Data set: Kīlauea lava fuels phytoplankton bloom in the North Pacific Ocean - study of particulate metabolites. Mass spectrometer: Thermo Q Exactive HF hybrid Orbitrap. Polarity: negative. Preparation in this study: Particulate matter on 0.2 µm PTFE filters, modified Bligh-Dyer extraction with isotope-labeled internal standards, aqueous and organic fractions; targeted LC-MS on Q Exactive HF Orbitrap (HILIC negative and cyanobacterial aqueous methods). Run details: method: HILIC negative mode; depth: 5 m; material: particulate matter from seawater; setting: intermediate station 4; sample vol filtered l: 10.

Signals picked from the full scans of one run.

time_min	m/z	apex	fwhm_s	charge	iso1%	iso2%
17.23	88.0029	6.3e4	14	-	-	-
17.24	132.0557	2.5e5	6	-	-	-
17.24	91.0290	2.4e5	8	-	-	-
17.24	145.0511	2.3e5	7	-	-	-
17.24	163.0618	1.7e5	7	-	-	-
17.24	120.0557	1.3e5	7	-	-	-
17.24	121.0509	9.8e4	5	-	-	-
17.24	86.0235	7.2e4	7	-	-	-
17.26	61.0096	1.3e5	15	-	-	-
17.26	107.9330	8.2e4	28	-	-	-
17.26	211.2817	6.7e4	11	-	-	-
17.27	60.9741	1.5e5	46	-	-	-
17.27	61.0087	1.0e5	22	-	-	-
17.27	212.8724	6.3e4	13	-	-	-
17.29	98.9648	8.0e4	10	-	-	-
17.32	165.0186	2.8e5	11	-	-	-
17.32	61.0269	2.1e5	26	-	-	-
17.32	112.9845	6.3e4	6	-	-	-
17.33	121.0284	2.0e5	31	-	-	-
17.33	156.9958	5.4e4	7	-	-	-
17.35	61.0057	9.2e4	6	-	-	-
17.35	133.0173	6.8e4	5	-	-	-
17.37	98.9655	9.5e4	13	-	-	-
17.37	268.8989	9.0e4	7	-	-	-
17.38	60.9742	1.1e5	13	-	-	-
17.38	60.9800	9.7e4	5	-	-	-
17.38	129.0911	8.6e4	56	-	-	-
17.41	195.9053	2.4e5	11	-	-	-
17.41	136.8908	1.2e5	13	-	-	-
17.41	316.8904	1.2e5	18	-	-	-
17.43	68.0129	1.4e5	9	-	-	-
17.43	92.0242	1.3e5	9	-	-	-
17.43	216.8534	1.3e5	8	-	-	-
17.43	98.0236	1.0e5	23	-	-	-
17.44	227.7218	1.3e5	25	-	-	-
17.44	207.9528	7.1e4	5	-	-	-
17.46	272.8835	9.6e4	13	-	-	-
17.46	129.0547	5.3e4	12	-	-	-
17.47	118.9258	2.2e5	15	-	-	-
17.47	143.9147	2.0e5	17	-	-	-
